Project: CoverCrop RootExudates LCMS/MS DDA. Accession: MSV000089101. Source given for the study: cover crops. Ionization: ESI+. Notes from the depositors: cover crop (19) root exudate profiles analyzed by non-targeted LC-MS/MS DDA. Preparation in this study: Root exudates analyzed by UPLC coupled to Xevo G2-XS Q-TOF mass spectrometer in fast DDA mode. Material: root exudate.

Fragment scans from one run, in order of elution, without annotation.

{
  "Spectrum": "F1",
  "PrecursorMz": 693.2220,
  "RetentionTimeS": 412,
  "mzs": [189.068, 207.063, 235.045, 264.063, 264.074, 265.106, 367.171, 425.490, 450.226, 469.078, 479.123, 479.139, 480.166, 550.284, 563.735, 596.264, 631.228, 657.345],
  "intensities": [8.02, 21.22, 15.24, 100.00, 48.59, 16.82, 8.17, 7.86, 7.70, 14.55, 12.08, 11.66, 16.67, 11.00, 9.12, 10.06, 10.53, 10.37]
}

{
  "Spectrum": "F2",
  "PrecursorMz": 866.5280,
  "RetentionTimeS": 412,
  "mzs": [99.043, 105.078, 133.086, 177.104, 205.106, 249.134, 275.187, 285.134, 381.212, 437.130, 437.149, 637.208, 686.247, 731.783, 809.158, 849.510, 850.516, 866.538],
  "intensities": [24.41, 15.22, 18.71, 15.22, 15.86, 16.49, 16.49, 15.54, 14.59, 35.67, 28.42, 14.27, 15.54, 21.24, 23.88, 100.00, 46.88, 86.23]
}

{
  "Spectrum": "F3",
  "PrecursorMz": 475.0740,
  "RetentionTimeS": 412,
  "mzs": [149.028, 166.116, 171.005, 198.151, 207.067, 210.078, 229.037, 229.050, 231.106, 265.108, 274.714, 359.019, 367.804, 393.175, 393.197, 394.262, 417.057, 418.056],
  "intensities": [43.81, 12.49, 25.43, 12.27, 11.72, 12.49, 20.93, 100.00, 13.36, 23.44, 13.15, 99.77, 21.25, 23.22, 21.47, 11.61, 93.47, 25.62]
}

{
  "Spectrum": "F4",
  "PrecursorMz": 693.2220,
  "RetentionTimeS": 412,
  "mzs": [179.037, 207.066, 235.045, 264.062, 264.073, 264.083, 265.099, 377.173, 426.189, 428.237, 469.076, 469.096, 470.108, 479.129, 479.153, 503.230, 579.341, 622.756],
  "intensities": [9.17, 13.45, 19.94, 100.00, 52.67, 15.70, 9.65, 15.93, 21.72, 24.28, 13.07, 14.27, 9.65, 20.95, 12.29, 13.19, 8.53, 12.06]
}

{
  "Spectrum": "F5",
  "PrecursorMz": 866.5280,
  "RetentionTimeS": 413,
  "mzs": [73.032, 99.043, 121.076, 275.189, 436.090, 436.136, 436.176, 437.143, 438.131, 511.279, 568.090, 634.777, 767.423, 785.664, 809.161, 849.512, 861.535, 861.637],
  "intensities": [7.60, 8.00, 5.87, 11.33, 6.26, 6.26, 5.72, 100.00, 6.67, 5.73, 6.53, 15.33, 9.47, 10.27, 10.80, 14.14, 6.13, 6.67]
}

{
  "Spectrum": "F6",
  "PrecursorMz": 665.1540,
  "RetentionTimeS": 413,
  "mzs": [149.024, 207.065, 208.069, 265.107, 266.111, 297.043, 352.997, 355.083, 356.085, 367.094, 411.038, 412.084, 413.122, 414.127, 450.109, 469.080, 470.084, 617.093],
  "intensities": [19.40, 47.44, 4.36, 33.30, 3.23, 2.54, 4.73, 15.05, 2.65, 2.70, 5.13, 2.56, 26.32, 6.65, 10.39, 100.00, 18.96, 7.85]
}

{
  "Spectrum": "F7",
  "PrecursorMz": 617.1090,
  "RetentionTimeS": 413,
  "mzs": [149.024, 193.051, 233.043, 237.077, 238.079, 277.067, 323.713, 407.073, 408.072, 425.086, 426.074, 426.093, 469.111, 470.115, 479.163],
  "intensities": [2.55, 23.78, 3.61, 66.70, 4.74, 23.56, 2.68, 30.28, 4.04, 59.33, 2.59, 11.02, 100.00, 8.66, 3.64]
}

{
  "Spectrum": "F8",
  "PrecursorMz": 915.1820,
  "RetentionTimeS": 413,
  "mzs": [265.107, 368.961, 413.115, 413.134, 414.125, 427.012, 428.017, 484.054, 485.053, 486.057, 487.053, 838.120, 839.123, 840.120, 897.164, 898.176, 899.172, 915.183],
  "intensities": [3.31, 3.11, 9.36, 10.93, 2.99, 19.06, 2.73, 4.38, 100.00, 13.65, 9.87, 3.44, 26.32, 6.12, 54.74, 20.86, 5.39, 37.35]
}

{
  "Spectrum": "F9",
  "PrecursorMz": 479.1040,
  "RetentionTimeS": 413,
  "mzs": [123.012, 149.021, 149.033, 161.036, 204.980, 206.023, 207.068, 215.091, 226.038, 235.044, 238.151, 256.155, 263.015, 263.025, 264.066, 265.109, 331.210, 332.217],
  "intensities": [5.79, 8.73, 5.99, 39.26, 7.95, 14.89, 23.41, 8.05, 7.55, 44.92, 6.37, 18.98, 5.29, 5.51, 13.78, 10.68, 100.00, 12.94]
}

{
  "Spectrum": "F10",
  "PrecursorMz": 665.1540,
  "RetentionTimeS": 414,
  "mzs": [149.024, 189.055, 207.065, 208.072, 265.108, 266.113, 353.002, 355.081, 411.037, 413.122, 414.131, 450.110, 451.122, 469.080, 470.084, 487.091, 559.056, 617.097],
  "intensities": [21.42, 2.67, 52.10, 6.96, 24.19, 3.49, 3.25, 15.36, 4.95, 27.86, 5.61, 10.97, 2.72, 100.00, 14.82, 2.59, 2.04, 4.81]
}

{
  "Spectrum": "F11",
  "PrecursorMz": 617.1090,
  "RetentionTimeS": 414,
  "mzs": [149.026, 151.092, 193.045, 193.052, 233.042, 237.075, 238.085, 265.108, 277.066, 407.076, 408.075, 425.084, 426.093, 469.110, 470.104, 470.123, 479.165, 542.273],
  "intensities": [5.67, 3.32, 7.15, 12.79, 5.11, 74.12, 5.27, 3.53, 23.42, 42.67, 7.61, 89.37, 9.18, 100.00, 10.93, 8.25, 3.61, 3.69]
}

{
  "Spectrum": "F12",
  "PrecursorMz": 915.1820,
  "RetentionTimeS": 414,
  "mzs": [207.066, 265.109, 368.964, 368.978, 413.125, 414.128, 427.012, 484.057, 485.053, 486.055, 487.057, 838.118, 839.128, 840.134, 843.173, 897.168, 898.175, 915.185],
  "intensities": [4.86, 5.70, 4.30, 5.60, 22.58, 4.20, 15.61, 5.12, 100.00, 16.00, 7.15, 2.14, 26.71, 5.62, 2.85, 60.64, 28.86, 40.09]
}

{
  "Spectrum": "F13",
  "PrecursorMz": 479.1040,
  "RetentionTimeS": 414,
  "mzs": [98.024, 149.025, 156.073, 157.057, 161.034, 180.100, 180.109, 206.020, 207.064, 235.042, 238.147, 256.156, 263.019, 264.058, 265.108, 305.104, 331.209, 332.213],
  "intensities": [6.95, 21.47, 4.97, 5.60, 24.76, 5.32, 7.28, 18.63, 27.12, 46.37, 6.12, 36.00, 8.18, 8.81, 14.98, 6.68, 100.00, 12.84]
}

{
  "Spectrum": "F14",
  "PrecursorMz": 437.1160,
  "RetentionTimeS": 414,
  "mzs": [121.028, 135.124, 149.022, 150.029, 155.032, 195.082, 207.064, 213.075, 231.079, 231.091, 253.782, 264.097, 265.102, 271.185, 379.092, 379.107, 380.100, 419.124],
  "intensities": [8.39, 8.22, 64.79, 8.42, 27.88, 9.78, 100.00, 62.89, 31.62, 8.76, 12.92, 9.78, 10.57, 9.00, 39.38, 33.01, 20.15, 9.59]
}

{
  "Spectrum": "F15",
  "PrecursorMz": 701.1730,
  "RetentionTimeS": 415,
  "mzs": [128.114, 149.021, 175.097, 213.002, 263.019, 264.061, 265.112, 321.064, 413.125, 417.040, 419.061, 469.079, 469.096, 470.112, 527.125, 592.544, 603.838, 669.702],
  "intensities": [21.39, 39.30, 24.37, 21.39, 32.83, 22.89, 100.00, 55.22, 23.89, 21.89, 44.30, 99.93, 97.11, 21.39, 36.81, 25.87, 33.33, 22.39]
}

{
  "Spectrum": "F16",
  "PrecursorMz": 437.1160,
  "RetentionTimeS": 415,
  "mzs": [112.121, 121.033, 149.024, 155.030, 173.046, 189.060, 207.063, 207.073, 208.079, 213.072, 214.081, 265.114, 271.110, 335.204, 345.224, 356.162, 379.104, 380.102],
  "intensities": [12.73, 9.24, 74.17, 25.71, 17.37, 13.66, 35.35, 9.31, 19.69, 9.44, 10.85, 17.88, 12.99, 9.44, 14.87, 10.65, 100.00, 15.27]
}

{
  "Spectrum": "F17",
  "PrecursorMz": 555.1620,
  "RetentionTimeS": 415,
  "mzs": [133.087, 149.022, 207.067, 211.068, 219.185, 251.094, 265.108, 266.114, 291.083, 292.088, 309.137, 324.164, 349.123, 352.995, 411.043, 453.109, 469.071, 469.087],
  "intensities": [13.02, 34.13, 86.72, 8.36, 11.10, 29.81, 100.00, 14.39, 9.45, 8.77, 22.06, 8.22, 10.28, 13.43, 34.97, 7.42, 11.91, 23.72]
}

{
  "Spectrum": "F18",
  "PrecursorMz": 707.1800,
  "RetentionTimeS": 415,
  "mzs": [121.022, 121.030, 207.065, 265.107, 266.107, 269.033, 277.064, 327.082, 403.174, 404.222, 483.132, 511.168, 540.272, 631.138, 631.154, 632.144, 633.281, 663.251],
  "intensities": [31.35, 25.48, 49.40, 100.00, 15.32, 21.73, 26.53, 73.57, 17.84, 17.55, 13.65, 18.39, 19.22, 27.51, 36.04, 20.35, 16.16, 20.90]
}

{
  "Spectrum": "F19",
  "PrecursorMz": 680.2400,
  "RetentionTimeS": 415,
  "mzs": [149.025, 157.051, 158.050, 175.063, 207.065, 215.093, 216.093, 233.104, 247.098, 265.107, 266.108, 363.105, 413.119, 421.151, 439.158, 440.181, 643.316, 645.212],
  "intensities": [17.75, 40.50, 3.91, 5.63, 60.11, 32.30, 4.97, 14.28, 3.79, 100.00, 9.78, 3.72, 6.05, 3.63, 6.16, 2.72, 3.20, 4.09]
}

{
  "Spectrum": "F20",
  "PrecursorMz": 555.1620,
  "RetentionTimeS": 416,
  "mzs": [149.023, 204.981, 207.068, 251.088, 251.100, 265.105, 265.118, 266.111, 293.220, 309.133, 349.121, 349.136, 350.132, 353.006, 411.045, 469.078, 469.097, 537.374],
  "intensities": [10.22, 9.75, 88.62, 12.86, 9.28, 100.00, 38.11, 12.30, 12.44, 14.57, 17.21, 11.35, 11.17, 12.73, 36.47, 39.65, 13.93, 9.62]
}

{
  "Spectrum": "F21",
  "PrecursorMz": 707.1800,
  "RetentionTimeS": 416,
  "mzs": [121.021, 149.026, 207.070, 265.103, 265.115, 266.107, 327.077, 327.095, 415.229, 480.199, 501.133, 511.148, 511.162, 536.043, 559.198, 631.140, 632.153, 635.188],
  "intensities": [94.04, 29.57, 33.34, 58.13, 100.00, 21.83, 92.43, 22.89, 20.07, 20.78, 19.72, 27.23, 33.49, 23.23, 18.66, 27.23, 32.74, 19.72]
}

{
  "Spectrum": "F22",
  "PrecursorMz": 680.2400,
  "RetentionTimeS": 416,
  "mzs": [149.022, 149.036, 157.051, 207.065, 207.078, 208.070, 215.092, 216.100, 233.101, 265.107, 266.109, 266.126, 413.111, 421.157, 439.158, 466.224, 645.225, 645.247],
  "intensities": [9.58, 7.06, 34.20, 53.61, 16.53, 9.69, 36.60, 5.49, 13.28, 100.00, 9.96, 4.10, 2.47, 5.40, 9.70, 2.60, 3.08, 4.08]
}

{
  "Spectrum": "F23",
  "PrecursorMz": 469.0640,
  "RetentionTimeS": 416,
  "mzs": [129.077, 141.101, 149.021, 155.080, 190.058, 207.066, 242.046, 250.185, 265.108, 268.177, 293.145, 352.998, 353.012, 364.221, 411.041, 418.262, 443.236, 463.967],
  "intensities": [16.55, 10.82, 47.31, 11.88, 10.82, 100.00, 11.66, 11.66, 23.76, 10.39, 11.03, 21.72, 13.92, 14.64, 11.48, 10.61, 11.45, 22.06]
}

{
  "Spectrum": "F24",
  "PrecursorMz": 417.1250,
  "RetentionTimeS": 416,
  "mzs": [125.099, 149.023, 149.034, 171.008, 207.060, 207.072, 208.070, 229.050, 229.138, 240.252, 251.130, 259.104, 260.055, 319.209, 335.150, 361.226, 399.194, 410.120],
  "intensities": [14.66, 70.75, 47.75, 40.67, 61.87, 51.07, 33.74, 100.00, 12.90, 12.90, 18.77, 18.19, 14.07, 15.55, 12.61, 14.07, 12.61, 22.00]
}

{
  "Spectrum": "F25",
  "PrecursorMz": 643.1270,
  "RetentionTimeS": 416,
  "mzs": [99.010, 156.140, 157.053, 175.060, 215.085, 259.087, 265.107, 309.145, 363.111, 366.218, 402.291, 411.036, 451.066, 469.084, 472.171, 544.294, 584.330, 597.806],
  "intensities": [29.77, 44.93, 80.91, 38.11, 24.01, 29.23, 52.24, 29.77, 30.29, 37.60, 28.72, 42.82, 24.55, 100.00, 24.01, 29.23, 31.86, 31.34]
}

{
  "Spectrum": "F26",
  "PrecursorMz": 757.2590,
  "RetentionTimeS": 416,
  "mzs": [193.063, 199.084, 207.057, 269.951, 279.138, 325.116, 327.144, 328.142, 367.256, 453.119, 454.108, 454.134, 533.743, 605.268, 609.223, 716.332, 721.450, 757.250],
  "intensities": [4.52, 2.45, 3.30, 2.29, 2.18, 3.27, 64.70, 9.42, 2.40, 100.00, 6.09, 13.38, 2.34, 2.89, 2.18, 3.32, 2.45, 12.11]
}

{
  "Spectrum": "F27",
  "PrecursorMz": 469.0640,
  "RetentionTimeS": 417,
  "mzs": [139.079, 149.024, 149.033, 150.031, 182.185, 204.988, 207.067, 229.043, 261.134, 266.105, 303.192, 353.007, 371.261, 387.145, 411.038, 423.162, 451.215, 452.241],
  "intensities": [10.69, 53.37, 10.76, 10.24, 9.35, 9.79, 100.00, 10.71, 17.82, 12.91, 8.68, 34.07, 14.69, 15.13, 42.32, 10.02, 13.59, 12.02]
}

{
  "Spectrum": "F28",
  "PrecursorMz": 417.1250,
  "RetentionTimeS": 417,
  "mzs": [81.075, 98.027, 112.112, 114.089, 149.025, 149.101, 169.097, 191.118, 207.063, 221.060, 229.050, 239.095, 246.117, 318.207, 330.090, 334.850, 336.231, 359.019],
  "intensities": [42.50, 26.15, 16.75, 17.16, 100.00, 17.16, 34.31, 17.16, 67.40, 18.79, 65.78, 17.16, 16.75, 17.22, 17.98, 17.58, 18.39, 28.20]
}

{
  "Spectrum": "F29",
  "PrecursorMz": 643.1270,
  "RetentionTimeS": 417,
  "mzs": [133.091, 149.031, 157.051, 157.059, 207.069, 417.257, 421.130, 421.152, 451.197, 469.077, 471.186, 473.297, 477.261, 529.886, 585.202, 595.757, 625.131, 627.313],
  "intensities": [26.19, 35.09, 58.90, 26.78, 75.57, 24.98, 48.17, 46.99, 28.56, 100.00, 32.12, 36.28, 24.98, 54.16, 33.90, 29.16, 26.19, 29.16]
}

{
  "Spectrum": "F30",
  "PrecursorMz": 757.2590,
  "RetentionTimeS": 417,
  "mzs": [207.066, 229.062, 327.139, 327.156, 364.211, 402.940, 413.129, 440.692, 443.728, 453.117, 454.102, 454.128, 475.091, 476.244, 670.398, 699.292, 749.936, 757.259],
  "intensities": [16.67, 9.82, 44.92, 22.34, 9.67, 6.86, 7.64, 7.17, 9.35, 100.00, 8.42, 23.22, 7.79, 7.48, 10.60, 7.01, 7.32, 10.13]
}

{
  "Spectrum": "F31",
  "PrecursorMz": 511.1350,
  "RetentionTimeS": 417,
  "mzs": [149.024, 157.083, 207.065, 208.070, 210.034, 247.057, 265.108, 266.110, 266.122, 287.084, 287.096, 305.098, 363.142, 364.147, 396.265, 412.038, 453.117, 454.121],
  "intensities": [36.25, 3.85, 93.02, 6.79, 2.69, 7.08, 100.00, 9.57, 2.98, 8.41, 5.25, 37.02, 91.00, 13.98, 4.18, 3.38, 20.76, 4.62]
}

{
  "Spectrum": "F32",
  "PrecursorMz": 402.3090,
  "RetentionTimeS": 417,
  "mzs": [95.086, 105.073, 109.101, 112.112, 119.084, 121.105, 135.122, 142.123, 147.121, 161.131, 187.147, 243.212, 244.215, 261.224, 285.221, 302.248, 384.327, 385.326],
  "intensities": [6.83, 13.98, 14.69, 64.08, 14.55, 6.48, 15.03, 27.97, 36.61, 7.94, 6.30, 100.00, 10.78, 8.73, 7.66, 13.07, 32.59, 6.83]
}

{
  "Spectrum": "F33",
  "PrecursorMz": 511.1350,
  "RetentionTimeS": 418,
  "mzs": [149.023, 157.081, 207.065, 208.068, 247.055, 265.108, 266.113, 266.125, 279.211, 287.099, 305.099, 306.114, 345.126, 352.999, 363.142, 364.153, 453.116, 454.117],
  "intensities": [34.45, 5.55, 91.12, 7.06, 14.54, 78.79, 14.56, 10.36, 6.34, 12.05, 58.88, 10.79, 9.62, 6.58, 100.00, 7.92, 29.58, 7.44]
}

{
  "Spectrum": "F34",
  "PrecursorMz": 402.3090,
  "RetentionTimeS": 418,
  "mzs": [95.086, 105.069, 105.075, 109.103, 112.113, 119.085, 121.103, 133.103, 135.116, 142.126, 147.117, 159.118, 189.129, 243.213, 244.222, 302.249, 384.328, 385.327],
  "intensities": [7.66, 10.40, 9.09, 14.95, 53.06, 18.84, 7.39, 7.68, 10.24, 35.10, 23.07, 8.55, 7.59, 100.00, 15.36, 7.71, 42.55, 8.22]
}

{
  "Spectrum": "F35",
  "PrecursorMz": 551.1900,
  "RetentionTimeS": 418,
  "mzs": [149.024, 171.009, 171.015, 184.055, 207.066, 208.073, 229.048, 229.070, 230.060, 264.918, 265.104, 323.150, 352.996, 411.047, 469.071, 469.097, 470.099, 500.382],
  "intensities": [16.20, 3.70, 5.53, 3.51, 30.53, 3.56, 100.00, 13.18, 11.03, 3.64, 6.90, 17.79, 4.60, 9.16, 3.26, 4.70, 4.47, 4.60]
}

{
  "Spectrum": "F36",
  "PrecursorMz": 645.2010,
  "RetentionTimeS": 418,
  "mzs": [144.074, 149.024, 157.050, 157.059, 207.066, 208.078, 215.095, 215.109, 216.102, 247.096, 265.106, 265.118, 277.070, 336.121, 363.107, 364.127, 439.160, 542.700],
  "intensities": [6.84, 25.59, 38.06, 12.03, 100.00, 8.95, 24.43, 11.41, 7.60, 5.57, 23.89, 16.64, 5.99, 5.57, 33.45, 6.62, 9.71, 7.01]
}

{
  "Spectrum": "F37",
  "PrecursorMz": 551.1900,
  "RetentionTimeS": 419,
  "mzs": [149.024, 171.006, 207.065, 207.076, 208.070, 229.048, 230.052, 323.151],
  "intensities": [11.32, 6.65, 18.91, 3.77, 2.22, 100.00, 7.04, 5.46]
}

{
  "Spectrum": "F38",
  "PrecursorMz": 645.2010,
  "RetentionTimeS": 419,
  "mzs": [149.024, 157.048, 157.055, 158.051, 177.117, 207.064, 208.071, 215.086, 215.095, 215.107, 233.102, 233.113, 265.108, 299.096, 363.104, 417.208, 421.150, 596.342],
  "intensities": [22.45, 21.42, 29.00, 4.03, 5.34, 100.00, 12.96, 6.01, 23.40, 11.24, 11.55, 5.09, 37.48, 3.94, 30.40, 4.64, 3.94, 3.94]
}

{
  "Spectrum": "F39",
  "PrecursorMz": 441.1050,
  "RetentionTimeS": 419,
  "mzs": [112.111, 149.024, 150.024, 159.018, 177.136, 202.194, 207.070, 217.027, 229.050, 235.073, 265.115, 340.215, 354.656, 381.210, 385.233, 395.207, 398.199, 405.276],
  "intensities": [32.60, 60.54, 35.36, 40.57, 31.90, 33.61, 100.00, 27.59, 33.70, 53.46, 52.59, 35.36, 79.34, 50.87, 31.90, 37.95, 48.28, 31.90]
}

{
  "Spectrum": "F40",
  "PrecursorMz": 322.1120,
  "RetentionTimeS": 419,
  "mzs": [121.065, 133.071, 149.025, 155.115, 160.087, 165.054, 180.101, 202.118, 203.128, 213.134, 240.062, 240.150, 240.160, 256.106, 258.980, 265.180, 276.192, 281.180],
  "intensities": [29.68, 15.10, 57.54, 19.63, 16.60, 16.60, 20.13, 19.63, 64.58, 53.35, 21.13, 100.00, 31.78, 22.14, 24.14, 16.10, 42.76, 16.10]
}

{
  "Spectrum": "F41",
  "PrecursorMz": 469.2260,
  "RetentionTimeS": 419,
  "mzs": [114.063, 149.022, 189.050, 189.122, 207.031, 207.062, 258.143, 281.114, 297.029, 297.041, 303.365, 309.156, 327.158, 355.084, 355.097, 387.216, 452.350, 462.979],
  "intensities": [21.10, 100.00, 26.60, 20.17, 36.23, 38.07, 21.10, 25.68, 33.58, 33.68, 25.23, 21.10, 20.64, 95.65, 41.89, 25.23, 23.85, 22.02]
}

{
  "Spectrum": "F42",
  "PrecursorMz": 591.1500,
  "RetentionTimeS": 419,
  "mzs": [83.092, 149.024, 179.028, 179.036, 179.046, 207.067, 229.063, 229.075, 265.109, 266.103, 363.111, 385.092, 386.092, 475.164, 487.242, 545.278, 551.120, 576.653],
  "intensities": [19.98, 35.89, 56.47, 53.36, 64.50, 21.09, 29.40, 57.94, 21.09, 19.25, 64.33, 100.00, 22.62, 36.28, 38.86, 21.09, 27.54, 26.66]
}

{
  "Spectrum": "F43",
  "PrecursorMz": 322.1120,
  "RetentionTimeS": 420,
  "mzs": [79.057, 105.029, 117.037, 149.023, 160.025, 194.117, 201.097, 203.122, 203.131, 205.120, 209.134, 239.120, 240.144, 240.154, 260.147, 281.183, 294.085, 304.149],
  "intensities": [42.28, 47.40, 38.44, 51.34, 51.26, 65.35, 43.58, 61.54, 52.17, 51.26, 57.68, 53.82, 53.31, 47.95, 100.00, 75.83, 79.45, 42.28]
}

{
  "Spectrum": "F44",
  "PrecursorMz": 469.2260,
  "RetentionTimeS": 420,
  "mzs": [71.070, 149.024, 177.098, 189.056, 207.029, 207.067, 233.072, 261.205, 265.069, 270.121, 297.059, 304.079, 338.108, 355.081, 365.772, 407.286, 429.194, 451.289],
  "intensities": [10.98, 15.12, 9.76, 16.34, 23.41, 37.81, 14.39, 11.46, 10.49, 11.96, 24.88, 11.71, 10.73, 100.00, 18.79, 10.49, 13.42, 15.85]
}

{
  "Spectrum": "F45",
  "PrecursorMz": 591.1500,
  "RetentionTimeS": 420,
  "mzs": [150.027, 179.031, 207.070, 229.069, 231.155, 259.108, 269.106, 305.068, 385.085, 385.113, 386.099, 435.133, 436.134, 444.186, 454.180, 475.163, 495.146, 521.757],
  "intensities": [10.53, 47.14, 23.06, 45.32, 12.79, 12.53, 25.07, 15.80, 100.00, 18.30, 20.81, 64.10, 15.54, 18.06, 22.07, 11.78, 21.56, 11.03]
}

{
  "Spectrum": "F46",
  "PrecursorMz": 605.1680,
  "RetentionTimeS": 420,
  "mzs": [149.023, 149.033, 157.050, 189.057, 207.066, 208.065, 247.098, 265.107, 266.110, 355.082, 381.116, 395.120, 413.123, 414.117, 414.135, 541.173, 587.178, 605.170],
  "intensities": [14.97, 2.38, 4.46, 5.89, 68.26, 2.40, 4.63, 61.87, 6.76, 21.45, 2.15, 2.18, 100.00, 6.83, 8.35, 2.80, 8.25, 3.74]
}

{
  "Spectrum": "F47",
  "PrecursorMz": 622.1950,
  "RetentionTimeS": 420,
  "mzs": [149.023, 157.050, 207.066, 247.096, 265.107, 266.113, 355.083, 381.122, 413.123, 414.125, 471.179, 541.162, 541.182, 569.162, 587.176, 588.180],
  "intensities": [3.98, 2.56, 43.16, 2.40, 77.78, 6.33, 15.26, 7.12, 100.00, 14.38, 2.52, 5.54, 2.77, 2.05, 26.15, 7.84]
}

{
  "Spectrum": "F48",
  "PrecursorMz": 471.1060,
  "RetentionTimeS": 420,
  "mzs": [149.023, 189.054, 190.058, 207.021, 207.032, 207.065, 235.136, 247.102, 265.110, 288.154, 297.039, 298.039, 298.051, 355.083, 355.096, 413.122, 427.210, 471.113],
  "intensities": [40.23, 27.66, 3.92, 5.14, 11.38, 16.50, 4.79, 7.19, 11.93, 4.09, 26.61, 4.56, 4.03, 100.00, 20.06, 3.98, 6.20, 4.39]
}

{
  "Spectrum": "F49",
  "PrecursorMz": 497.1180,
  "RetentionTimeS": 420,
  "mzs": [112.093, 149.027, 207.066, 210.154, 215.093, 228.170, 247.067, 251.081, 251.094, 251.108, 265.112, 329.138, 410.229, 439.086, 439.103, 439.270, 440.128, 461.251],
  "intensities": [24.02, 27.94, 69.83, 26.26, 24.59, 25.13, 41.89, 24.11, 60.81, 41.35, 100.00, 41.89, 26.26, 32.41, 30.51, 25.13, 25.13, 34.07]
}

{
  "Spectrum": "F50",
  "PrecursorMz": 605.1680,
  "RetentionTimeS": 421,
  "mzs": [149.023, 157.050, 189.057, 207.065, 208.069, 247.097, 265.106, 266.102, 266.117, 297.040, 355.080, 356.086, 381.120, 413.123, 414.128, 587.177, 605.168],
  "intensities": [14.88, 4.75, 2.18, 71.78, 4.88, 3.84, 53.17, 2.64, 5.57, 2.96, 26.81, 4.96, 5.08, 100.00, 19.63, 6.08, 2.04]
}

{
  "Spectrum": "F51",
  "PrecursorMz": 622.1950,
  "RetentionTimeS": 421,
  "mzs": [149.023, 157.050, 207.065, 208.069, 247.099, 265.108, 266.107, 355.084, 381.117, 413.123, 414.129, 541.175, 569.174, 587.177, 588.184],
  "intensities": [7.07, 5.68, 48.68, 3.78, 2.77, 71.58, 4.61, 13.35, 6.41, 100.00, 18.20, 2.10, 2.09, 21.98, 5.22]
}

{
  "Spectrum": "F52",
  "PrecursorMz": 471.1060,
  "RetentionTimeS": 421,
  "mzs": [87.086, 149.023, 149.030, 189.048, 189.056, 207.023, 207.035, 207.066, 247.061, 247.089, 265.105, 297.027, 297.042, 326.165, 355.077, 355.090, 356.084, 372.094],
  "intensities": [8.52, 46.26, 29.91, 16.99, 55.66, 12.57, 8.84, 55.32, 6.85, 6.26, 8.31, 14.53, 56.88, 5.61, 100.00, 47.44, 16.74, 6.96]
}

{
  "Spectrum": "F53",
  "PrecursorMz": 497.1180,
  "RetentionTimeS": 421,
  "mzs": [100.112, 114.097, 149.024, 189.052, 207.065, 251.094, 251.152, 252.102, 265.109, 291.124, 297.134, 301.196, 311.178, 374.840, 381.082, 438.216, 439.100, 480.304],
  "intensities": [18.15, 18.15, 55.85, 27.21, 28.03, 87.45, 19.38, 36.70, 100.00, 22.68, 18.56, 18.96, 19.80, 25.16, 28.86, 19.80, 38.81, 19.51]
}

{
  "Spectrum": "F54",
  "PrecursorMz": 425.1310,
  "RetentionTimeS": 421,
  "mzs": [105.032, 112.112, 149.023, 149.030, 189.061, 219.073, 219.100, 220.099, 247.059, 263.113, 305.095, 305.143, 365.235, 367.083, 367.115, 368.120],
  "intensities": [3.84, 2.24, 4.41, 2.22, 3.19, 2.83, 100.00, 7.36, 22.31, 4.23, 3.02, 2.01, 2.13, 2.85, 94.20, 13.50]
}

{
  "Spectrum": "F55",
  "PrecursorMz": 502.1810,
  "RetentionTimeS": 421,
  "mzs": [112.121, 149.028, 166.093, 207.061, 247.069, 265.109, 269.159, 279.108, 284.168, 305.104, 331.111, 331.128, 336.179, 368.271, 403.099, 404.085, 404.106, 477.264],
  "intensities": [5.61, 8.03, 5.96, 8.98, 3.80, 5.96, 4.58, 4.75, 5.27, 5.35, 49.10, 65.77, 3.99, 4.32, 100.00, 3.69, 16.25, 14.85]
}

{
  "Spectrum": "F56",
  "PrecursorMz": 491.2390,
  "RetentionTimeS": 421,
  "mzs": [128.036, 129.051, 133.089, 149.022, 160.040, 207.065, 207.076, 229.051, 241.204, 247.048, 247.057, 265.104, 265.114, 287.147, 409.179, 410.178, 434.091, 447.256],
  "intensities": [41.81, 24.96, 31.94, 61.56, 43.55, 100.00, 35.94, 34.84, 24.96, 25.36, 64.17, 37.83, 96.38, 29.04, 45.87, 31.94, 40.07, 28.46]
}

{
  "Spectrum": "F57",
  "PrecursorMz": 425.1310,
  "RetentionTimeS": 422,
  "mzs": [91.054, 149.025, 189.055, 219.059, 219.101, 220.103, 247.051, 247.060, 305.115, 305.134, 367.079, 367.115, 368.117],
  "intensities": [2.01, 2.20, 3.10, 2.17, 75.33, 7.23, 4.27, 13.59, 2.91, 5.53, 8.99, 100.00, 16.44]
}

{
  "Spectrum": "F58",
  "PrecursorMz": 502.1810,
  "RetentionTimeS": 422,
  "mzs": [98.064, 149.021, 199.102, 207.060, 207.074, 239.211, 265.234, 279.151, 310.136, 331.118, 332.112, 355.214, 362.185, 379.119, 382.017, 403.102, 404.091, 459.150],
  "intensities": [7.17, 9.62, 7.48, 13.31, 10.68, 14.20, 7.79, 13.90, 9.16, 100.00, 13.74, 8.24, 7.02, 11.60, 8.70, 76.43, 10.69, 7.02]
}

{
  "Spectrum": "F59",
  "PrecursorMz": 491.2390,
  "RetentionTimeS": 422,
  "mzs": [97.069, 99.053, 112.116, 149.016, 149.026, 150.136, 207.061, 207.069, 208.069, 231.192, 246.083, 247.059, 265.100, 265.110, 405.155, 410.254, 456.319, 474.218],
  "intensities": [12.00, 18.01, 19.64, 14.84, 39.39, 15.55, 19.48, 20.37, 26.75, 13.37, 15.55, 52.67, 23.81, 100.00, 12.55, 19.92, 17.19, 14.47]
}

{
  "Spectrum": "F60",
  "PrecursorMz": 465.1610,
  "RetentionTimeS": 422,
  "mzs": [80.052, 89.062, 121.061, 121.067, 149.027, 195.127, 207.068, 209.099, 213.081, 219.066, 229.062, 304.143, 384.231, 406.240, 407.141, 407.154, 408.156, 426.174],
  "intensities": [31.11, 23.66, 17.63, 17.76, 23.06, 24.50, 17.10, 18.27, 16.72, 47.05, 21.38, 17.10, 24.50, 19.44, 100.00, 51.79, 22.76, 16.72]
}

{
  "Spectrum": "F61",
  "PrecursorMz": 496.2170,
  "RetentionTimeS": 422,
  "mzs": [149.025, 167.076, 187.106, 207.062, 207.070, 251.086, 251.101, 265.103, 312.270, 323.153, 333.171, 365.108, 408.232, 410.099, 450.197, 470.935, 478.233, 496.212],
  "intensities": [38.62, 41.36, 31.16, 33.91, 100.00, 53.46, 77.18, 92.30, 61.12, 94.67, 30.56, 43.74, 45.54, 28.76, 32.96, 51.55, 35.35, 36.56]
}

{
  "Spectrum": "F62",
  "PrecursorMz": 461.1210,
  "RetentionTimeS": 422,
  "mzs": [114.092, 180.109, 181.115, 189.053, 207.069, 215.051, 229.048, 236.133, 237.112, 247.068, 247.102, 258.097, 265.102, 265.113, 366.178, 399.249, 404.337, 425.250],
  "intensities": [26.56, 28.76, 43.16, 26.00, 54.29, 26.56, 82.84, 27.10, 58.09, 46.48, 64.70, 26.56, 100.00, 38.01, 28.22, 25.44, 29.32, 27.10]
}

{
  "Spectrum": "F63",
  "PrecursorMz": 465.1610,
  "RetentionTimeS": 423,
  "mzs": [90.073, 105.035, 107.092, 121.063, 124.080, 135.085, 140.074, 161.027, 165.098, 179.112, 265.105, 300.092, 366.205, 367.240, 407.152, 408.151, 416.794, 450.209],
  "intensities": [10.55, 8.00, 7.46, 8.55, 9.10, 11.55, 17.66, 7.82, 9.65, 15.42, 8.55, 29.30, 10.74, 8.19, 100.00, 8.01, 8.19, 7.82]
}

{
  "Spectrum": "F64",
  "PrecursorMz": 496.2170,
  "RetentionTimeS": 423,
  "mzs": [149.025, 157.084, 189.056, 193.047, 207.063, 207.082, 215.088, 229.044, 251.091, 265.101, 265.115, 315.202, 323.034, 348.208, 393.206, 435.220, 439.094, 489.100],
  "intensities": [31.54, 18.92, 31.54, 34.24, 78.84, 20.72, 20.27, 18.47, 100.00, 40.71, 72.82, 30.64, 21.17, 21.17, 18.92, 38.29, 36.49, 30.19]
}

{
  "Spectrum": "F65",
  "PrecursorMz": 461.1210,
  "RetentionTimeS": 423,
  "mzs": [98.032, 149.022, 151.106, 185.045, 189.049, 207.067, 208.084, 229.050, 237.108, 247.096, 265.108, 266.114, 269.163, 327.133, 362.175, 389.154, 420.204, 443.216],
  "intensities": [18.43, 19.47, 8.49, 10.36, 8.70, 30.02, 13.25, 10.92, 30.56, 10.51, 100.00, 12.83, 12.64, 9.73, 8.70, 10.97, 16.78, 10.76]
}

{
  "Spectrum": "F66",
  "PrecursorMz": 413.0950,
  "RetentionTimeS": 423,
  "mzs": [112.112, 115.058, 121.034, 149.023, 149.032, 150.030, 189.055, 190.059, 207.063, 281.044, 297.039, 298.043, 355.083, 355.101, 356.080, 356.099],
  "intensities": [2.01, 2.08, 2.47, 62.50, 9.92, 3.91, 46.53, 3.61, 17.47, 4.47, 100.00, 18.10, 26.61, 4.32, 3.04, 3.39]
}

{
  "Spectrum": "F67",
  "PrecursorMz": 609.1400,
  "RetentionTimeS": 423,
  "mzs": [149.024, 197.048, 207.063, 207.075, 265.100, 265.112, 385.097, 395.071, 403.103, 419.701, 435.098, 435.114, 453.112, 457.196, 461.135, 461.151, 549.786, 601.317],
  "intensities": [17.98, 17.92, 34.95, 29.36, 56.00, 100.00, 22.02, 19.44, 78.86, 32.03, 16.67, 17.07, 20.16, 16.02, 59.68, 14.92, 13.03, 14.95]
}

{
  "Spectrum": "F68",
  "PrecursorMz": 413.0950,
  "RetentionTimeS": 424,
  "mzs": [121.026, 149.025, 150.026, 184.054, 189.054, 190.057, 205.146, 207.064, 219.105, 231.120, 297.039, 298.037, 355.084, 356.082],
  "intensities": [2.61, 62.35, 2.08, 2.59, 27.29, 2.01, 2.66, 10.21, 2.04, 2.26, 100.00, 4.70, 28.42, 4.61]
}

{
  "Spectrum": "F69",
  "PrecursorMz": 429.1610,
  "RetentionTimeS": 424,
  "mzs": [138.099, 149.024, 150.029, 189.052, 207.068, 208.070, 223.055, 229.135, 247.096, 265.109, 265.123, 317.030, 348.228, 367.206, 371.173, 388.121, 388.155, 397.171],
  "intensities": [6.71, 70.52, 11.24, 10.95, 100.00, 15.18, 8.32, 8.76, 24.82, 17.80, 8.32, 6.86, 6.71, 6.86, 6.86, 9.05, 11.52, 10.99]
}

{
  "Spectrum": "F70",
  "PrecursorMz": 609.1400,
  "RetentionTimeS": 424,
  "mzs": [149.026, 157.053, 207.057, 207.066, 215.098, 247.096, 255.084, 265.104, 265.117, 347.082, 356.231, 385.089, 403.103, 435.108, 461.150, 471.159, 544.748, 558.695],
  "intensities": [45.70, 12.81, 21.40, 51.70, 33.27, 13.78, 17.48, 74.32, 79.36, 15.85, 11.48, 31.70, 100.00, 33.89, 34.70, 15.57, 16.12, 14.75]
}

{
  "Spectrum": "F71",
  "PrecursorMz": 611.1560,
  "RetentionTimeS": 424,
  "mzs": [173.104, 207.060, 215.087, 265.104, 265.120, 266.113, 305.104, 387.103, 388.108, 413.123, 414.126, 439.177, 453.119, 454.118, 489.212, 499.345, 582.780, 590.997],
  "intensities": [5.68, 22.40, 9.00, 63.80, 37.00, 5.26, 28.12, 29.06, 10.40, 5.26, 6.00, 5.68, 100.00, 11.04, 5.57, 6.11, 8.04, 9.43]
}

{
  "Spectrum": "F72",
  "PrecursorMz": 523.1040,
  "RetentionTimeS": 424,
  "mzs": [149.021, 205.052, 207.060, 229.046, 245.042, 245.053, 263.095, 264.092, 265.105, 265.126, 266.110, 279.090, 283.125, 285.082, 303.085, 451.092, 451.109, 452.103],
  "intensities": [25.81, 27.40, 13.09, 55.66, 33.47, 18.35, 51.63, 16.48, 29.35, 37.83, 22.27, 17.68, 13.61, 15.55, 36.08, 88.68, 100.00, 38.36]
}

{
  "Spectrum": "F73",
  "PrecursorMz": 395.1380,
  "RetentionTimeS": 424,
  "mzs": [94.076, 114.095, 119.081, 136.067, 149.026, 150.034, 184.109, 193.051, 195.050, 207.181, 268.036, 269.217, 272.030, 305.080, 309.125, 355.151, 355.188, 359.193],
  "intensities": [50.47, 81.24, 55.38, 55.38, 94.76, 61.53, 36.91, 35.71, 51.71, 35.71, 39.38, 49.24, 49.24, 60.29, 46.76, 75.88, 100.00, 43.09]
}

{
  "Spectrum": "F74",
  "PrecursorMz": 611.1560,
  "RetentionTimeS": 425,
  "mzs": [133.110, 149.022, 159.065, 207.063, 215.088, 215.101, 255.090, 265.107, 265.120, 266.110, 305.096, 387.102, 387.114, 445.149, 453.118, 454.120, 454.142, 594.236],
  "intensities": [6.07, 8.79, 16.27, 15.33, 10.83, 15.98, 9.22, 53.78, 14.32, 9.33, 14.42, 12.08, 10.81, 8.89, 100.00, 29.13, 7.17, 5.64]
}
